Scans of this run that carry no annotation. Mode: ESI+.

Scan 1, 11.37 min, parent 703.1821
- ++++ (above 60% of base peak): 438.2891 467.3109 447.2932 409.2686 679.4596 496.3310 505.3348 563.3766 389.2522 621.4174

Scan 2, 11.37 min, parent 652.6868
- ++++ (above 60% of base peak): 652.6876
- ++ (5-25%): 468.3008
- + (below 5%): 562.3682 540.3538 117.0947 504.3252 599.3890 518.3445 446.2919 133.0895

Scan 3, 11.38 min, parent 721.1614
- ++++ (above 60% of base peak): 721.1608
- ++ (5-25%): 431.2814
- + (below 5%): 117.0956 460.3031 489.3237 467.3096 447.2936 438.2890 409.2684 518.3452

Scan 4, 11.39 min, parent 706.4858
- ++++ (above 60% of base peak): 706.4855
- ++ (5-25%): 438.2889 467.3111 679.4597 409.2684 447.2930 496.3314 621.4198 505.3351 389.2522

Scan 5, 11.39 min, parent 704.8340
- ++++ (above 60% of base peak): 447.2934 679.4623 409.2689 505.3356 438.2898 467.3107 621.4186 563.3773 496.3322 389.2530

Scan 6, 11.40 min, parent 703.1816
- ++++ (above 60% of base peak): 438.2894 447.2946 467.3108 679.4595 505.3352 409.2692 621.4183 496.3308 389.2518 563.3781

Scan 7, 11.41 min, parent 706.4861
- ++++ (above 60% of base peak): 706.4861
- ++ (5-25%): 438.2899 467.3100 447.2941 679.4605 409.2687 621.4191 505.3350 496.3315 389.2535

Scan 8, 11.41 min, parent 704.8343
- ++++ (above 60% of base peak): 447.2940 679.4609 505.3347 467.3106 621.4181 438.2897 563.3768 389.2522 409.2687 496.3317

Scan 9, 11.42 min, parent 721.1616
- ++++ (above 60% of base peak): 721.1617
- + (below 5%): 489.3220 460.3026 431.2802 438.2894 467.3115 447.2947 117.0952 679.4622 496.3318

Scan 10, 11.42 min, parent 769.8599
- ++++ (above 60% of base peak): 769.8600
- ++ (5-25%): 117.0949
- + (below 5%): 467.3115 533.3499 720.8271 446.2870 175.1364 475.3090 721.1628 563.3760

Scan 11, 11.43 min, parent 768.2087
- ++++ (above 60% of base peak): 117.0947 157.1263 753.4977 175.1351 447.2939 563.3779 679.4619 737.5036 505.3330 446.2881

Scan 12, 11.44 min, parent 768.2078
- ++++ (above 60% of base peak): 117.0951 175.1371 438.2887 737.5045 446.2853 467.3112 505.3347 563.3771 447.2944
- +++ (25-60%): 679.4583

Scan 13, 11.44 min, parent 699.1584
- ++++ (above 60% of base peak): 447.2951 505.3364 563.3780 117.0954 438.2903 621.4175 409.2688 679.4606 467.3115 389.2525

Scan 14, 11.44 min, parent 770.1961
- ++++ (above 60% of base peak): 770.1957
- ++ (5-25%): 504.3311 446.2880 117.0955 475.3083 447.2940 438.2883 737.5033 388.2467 533.3464

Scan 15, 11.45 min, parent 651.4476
- ++++ (above 60% of base peak): 117.0957 438.2950 496.3334 563.3751 409.2680 467.3133 489.3209 496.8315 651.4391
- +++ (25-60%): 431.2843

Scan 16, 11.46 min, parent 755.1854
- ++++ (above 60% of base peak): 755.1854
- ++ (5-25%): 706.4866 117.0953 706.1503 482.3176 453.2949 706.8221 511.3385
- + (below 5%): 447.2934 409.2690

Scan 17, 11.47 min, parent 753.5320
- ++++ (above 60% of base peak): 706.4896 117.0952 706.1531
- +++ (25-60%): 737.5015 706.8191 709.4735 505.3348 175.1363 438.2878 511.3392

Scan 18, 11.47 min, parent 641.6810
- ++++ (above 60% of base peak): 641.6794
- ++ (5-25%): 525.3506
- + (below 5%): 540.3568 402.2594 489.3194 133.0898 547.3700 447.2894 389.2497 446.2870

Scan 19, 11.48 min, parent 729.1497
- ++++ (above 60% of base peak): 706.4866 706.1517 706.8196
- +++ (25-60%): 707.1553
- ++ (5-25%): 707.4887 725.8284 725.4937 726.1659
- + (below 5%): 726.4960 707.8236

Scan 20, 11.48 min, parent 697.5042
- ++++ (above 60% of base peak): 447.2943 117.0954 438.2913 505.3346 409.2691 389.2512 175.1362 467.3127 679.4601
- +++ (25-60%): 380.2496

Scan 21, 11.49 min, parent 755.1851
- ++++ (above 60% of base peak): 755.1844
- ++ (5-25%): 706.4847 453.2954 511.3378 117.0951
- + (below 5%): 424.2739 737.5001 467.3094 482.3164 438.2903

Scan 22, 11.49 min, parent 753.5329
- ++++ (above 60% of base peak): 706.4857 117.0959 706.1487 453.2957 438.2899 424.2751 737.5035 175.1367 482.3169 447.2929

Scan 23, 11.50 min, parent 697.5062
- ++++ (above 60% of base peak): 447.2935 467.3111 117.0951 409.2681 505.3355 496.3315 438.2886 389.2538 175.1367
- +++ (25-60%): 621.4169

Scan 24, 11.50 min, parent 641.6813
- ++++ (above 60% of base peak): 641.6811
- ++ (5-25%): 431.2835 409.2684 467.3084
- + (below 5%): 380.2502 438.2895 496.8359 373.2404 447.2857 621.4129

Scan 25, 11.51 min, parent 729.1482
- ++++ (above 60% of base peak): 706.4855 706.1513 706.8212
- +++ (25-60%): 707.1558
- ++ (5-25%): 725.8319 725.4949 726.1653 707.4917 726.4974
- + (below 5%): 707.8182

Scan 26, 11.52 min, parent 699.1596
- ++++ (above 60% of base peak): 447.2940 679.4594 117.0952 621.4186 505.3357 389.2535 438.2905 563.3779
- +++ (25-60%): 409.2694 175.1360

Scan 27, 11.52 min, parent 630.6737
- ++++ (above 60% of base peak): 630.6735
- ++ (5-25%): 226.9539
- + (below 5%): 467.3114 518.3447 117.0952 158.9676 460.3037 431.2791 629.0984 496.3311

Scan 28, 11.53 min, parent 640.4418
- ++++ (above 60% of base peak): 438.2914 467.3106 496.3344 389.2473 409.2716 467.8132
- +++ (25-60%): 349.1848 460.3085 525.3557 447.2904

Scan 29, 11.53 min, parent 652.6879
- ++++ (above 60% of base peak): 652.6856
- ++ (5-25%): 467.3092 438.2869 496.3258 496.8338 583.3912 447.2879 525.8562
- + (below 5%): 117.0956 554.3706

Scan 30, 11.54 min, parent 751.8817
- ++++ (above 60% of base peak): 453.2954 482.3130 737.5023 511.3353 467.3099 424.2746 117.0955 438.2888 540.3586 395.2538

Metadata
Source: Mus musculus
Instrument: impact
Study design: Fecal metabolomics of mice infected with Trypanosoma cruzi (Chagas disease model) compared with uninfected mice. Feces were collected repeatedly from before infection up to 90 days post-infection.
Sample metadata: health: Chagas disease (infected); material: feces; method: LC-MS C18 positive ESI, maXis Impact; infection phase: post; latitude and longitude as deposited: 32.84 N, 117.26 W; treatment: Trypanosoma cruzi infection (CL+Luc); time: day 14 post-infection; extract: 50% methanol
Keywords: Chagas, fecal, Trypanosoma cruzi
